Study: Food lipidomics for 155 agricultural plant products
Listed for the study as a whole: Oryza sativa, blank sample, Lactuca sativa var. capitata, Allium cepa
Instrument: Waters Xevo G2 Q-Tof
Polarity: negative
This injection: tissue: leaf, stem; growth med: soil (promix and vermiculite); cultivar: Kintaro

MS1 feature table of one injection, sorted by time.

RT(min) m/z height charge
1.42 322.713 3.0e2 -
1.42 259.818 2.8e2 -
1.42 474.270 4.8e2 -
1.42 200.859 2.1e2 -
1.42 124.050 3.3e2 -
1.43 255.822 6.6e2 -
1.43 187.863 2.9e2 -
1.43 162.838 2.1e2 -
1.44 199.803 5.1e2 -
1.44 160.846 2.3e2 -
1.44 669.459 4.3e2 -
1.45 669.445 3.9e2 -
1.45 179.840 2.3e2 -
1.45 189.858 2.1e2 -
1.45 101.935 2.6e2 -
1.46 299.203 2.2e2 -
1.47 180.840 7.3e2 -
1.47 136.049 4.2e2 -
1.47 771.173 2.7e2 -
1.47 223.835 2.4e2 -
1.47 160.841 2.8e2 -
1.49 142.882 4.2e2 -
1.49 199.806 5.3e2 -
1.49 320.715 2.0e2 -
1.50 136.050 4.3e2 -
1.50 299.862 2.5e2 -
1.50 299.205 2.4e2 -
1.50 257.819 7.0e2 -
1.50 293.181 2.5e2 -
1.50 187.862 2.2e2 -
1.50 225.799 2.0e2 -
1.51 107.025 2.9e2 -
1.51 481.256 2.0e2 -
1.52 322.714 4.3e2 -
1.52 771.196 2.5e2 -
1.53 144.922 2.9e2 -
1.53 160.842 2.9e2 -
1.53 549.283 2.2e2 -
1.54 214.881 2.4e2 -
1.54 158.976 6.9e2 -
1.54 127.870 2.1e2 -
1.54 153.868 2.0e2 -
1.55 299.863 4.0e2 -
1.55 162.842 2.8e2 -
1.56 162.837 3.7e2 -
1.56 771.172 2.5e2 -
1.57 101.937 2.0e2 -
1.57 671.469 2.0e2 -
1.57 669.436 1.9e2 -
1.57 322.712 3.4e2 -
1.58 263.886 2.0e2 -
1.58 180.839 7.6e2 -
1.58 299.869 2.2e2 -
1.59 261.891 7.8e2 -
1.59 691.435 2.7e2 -
1.60 255.823 6.2e2 -
1.60 144.925 4.3e2 -
1.60 122.037 2.0e2 -
1.60 199.806 5.5e2 -
1.61 199.803 3.1e2 -
1.61 320.719 3.1e2 -
1.61 107.026 2.6e2 -
1.63 564.332 4.7e2 -
1.63 144.925 4.3e2 -
1.63 263.887 3.5e2 -
1.63 243.899 3.0e2 -
1.64 223.840 2.6e2 -
1.64 106.038 2.4e2 -
1.64 173.047 2.6e2 -
1.64 127.049 2.4e2 -
1.65 146.963 3.0e2 -
1.65 948.497 2.2e2 -
1.65 123.058 2.6e2 -
1.65 299.204 2.0e2 -
1.65 755.172 1.9e2 -
1.66 476.278 4.3e2 -
1.66 146.937 2.1e2 -
1.67 144.882 3.7e2 -
1.67 303.939 2.9e2 -
1.67 160.845 2.8e2 -
1.67 297.865 2.0e2 -
1.68 101.932 2.5e2 -
1.69 666.063 7.0e2 1
1.69 210.950 2.5e2 -
1.69 693.444 3.6e2 -
1.69 137.007 2.2e2 -
1.70 322.717 3.9e2 -
1.70 148.050 2.4e2 -
1.70 106.040 2.2e2 -
1.70 738.419 2.5e2 -
1.70 739.425 2.4e2 -
1.70 259.819 3.5e2 -
1.71 320.719 3.2e2 -
1.71 483.271 3.1e2 -
1.72 485.279 1.9e2 -
1.72 257.820 7.1e2 -
1.72 162.840 3.6e2 -
1.73 199.809 6.6e2 -
1.73 341.907 3.0e2 -
1.73 305.937 1.9e2 -
1.74 737.412 3.5e2 -
1.74 130.038 2.8e2 -
1.74 261.896 6.4e2 -
1.74 160.841 4.2e2 -
1.74 739.433 3.4e2 -
1.75 134.034 2.1e2 -
1.75 320.712 3.4e2 -
1.76 220.847 2.5e2 -
1.76 243.903 2.4e2 -
1.76 263.890 3.4e2 -
1.76 122.032 3.3e2 -
1.76 299.867 3.0e2 -
1.76 737.402 2.6e2 -
1.77 255.822 6.9e2 -
1.77 158.975 5.4e2 -
1.77 144.881 4.3e2 -
1.78 223.842 2.6e2 -
1.78 691.442 2.2e2 -
1.78 322.715 3.9e2 -
1.78 293.213 3.2e2 -
1.78 320.717 2.6e2 -
1.78 119.023 2.1e2 -
1.79 162.837 2.5e2 -
1.80 162.840 2.3e2 -
1.80 694.450 2.0e2 -
1.80 740.427 2.6e2 -
1.81 123.057 2.1e2 -
1.81 257.817 5.6e2 -
1.81 137.011 3.4e2 -
1.82 148.049 3.0e2 -
1.83 261.892 5.0e2 -
1.83 581.321 3.2e2 -
1.83 597.305 3.0e2 1
1.84 585.214 2.0e2 -
1.85 320.719 3.4e2 -
1.85 648.123 3.2e2 -
1.85 182.840 2.2e2 -
1.86 761.416 5.3e2 -
1.86 884.421 2.8e2 -
1.86 848.292 2.7e2 -
1.86 648.133 2.3e2 -
1.87 695.467 2.9e2 -
1.88 116.929 2.8e2 -
1.88 121.041 2.6e2 -
1.88 297.872 1.9e2 -
1.88 669.450 5.4e2 -
1.88 243.903 2.6e2 -
1.88 137.013 2.2e2 -
1.88 821.377 2.1e2 -
1.89 160.841 3.3e2 -
1.89 299.869 2.4e2 -
1.89 760.413 6.6e2 -
1.89 899.419 4.3e2 -
1.90 257.821 5.9e2 -
1.90 776.405 4.9e2 -
1.90 777.406 5.7e2 -
1.90 144.920 2.4e2 -
1.90 142.881 2.1e2 -
1.90 900.407 2.0e2 -
1.91 199.806 5.4e2 -
1.91 740.435 4.0e2 -
1.91 101.935 3.3e2 -
1.92 758.406 4.3e2 -
1.92 801.454 4.0e2 -
1.92 148.049 2.0e2 -
1.92 322.716 3.4e2 -
1.92 901.392 2.7e2 -
1.92 137.009 2.4e2 -
1.92 263.893 2.3e2 -
1.93 257.818 6.7e2 -
1.93 320.720 3.0e2 -
1.93 297.869 2.8e2 -
1.93 107.025 2.8e2 -
1.93 691.434 2.2e2 -
1.93 983.568 2.3e2 -
1.94 722.425 4.4e2 -
1.94 142.883 2.8e2 -
1.95 144.877 3.3e2 -
1.95 261.892 6.6e2 -
1.95 769.442 4.6e2 -
1.95 671.456 2.7e2 -
1.96 552.210 3.2e2 -
1.96 759.385 3.2e2 -
1.96 818.452 2.2e2 -
1.96 737.405 2.0e2 -
1.96 769.430 4.8e2 -
1.96 187.859 3.9e2 -
1.96 162.837 3.0e2 -
1.97 255.823 6.3e2 -
1.97 693.456 4.6e2 -
1.97 453.284 3.9e2 -
1.98 671.472 4.0e2 -
1.98 144.922 3.4e2 -
1.98 144.885 2.3e2 -
1.98 720.461 2.5e2 -
1.98 881.396 3.7e2 -
1.99 142.882 2.4e2 -
1.99 299.203 2.0e2 -
2.00 785.410 5.6e2 -
2.00 670.456 2.2e2 -
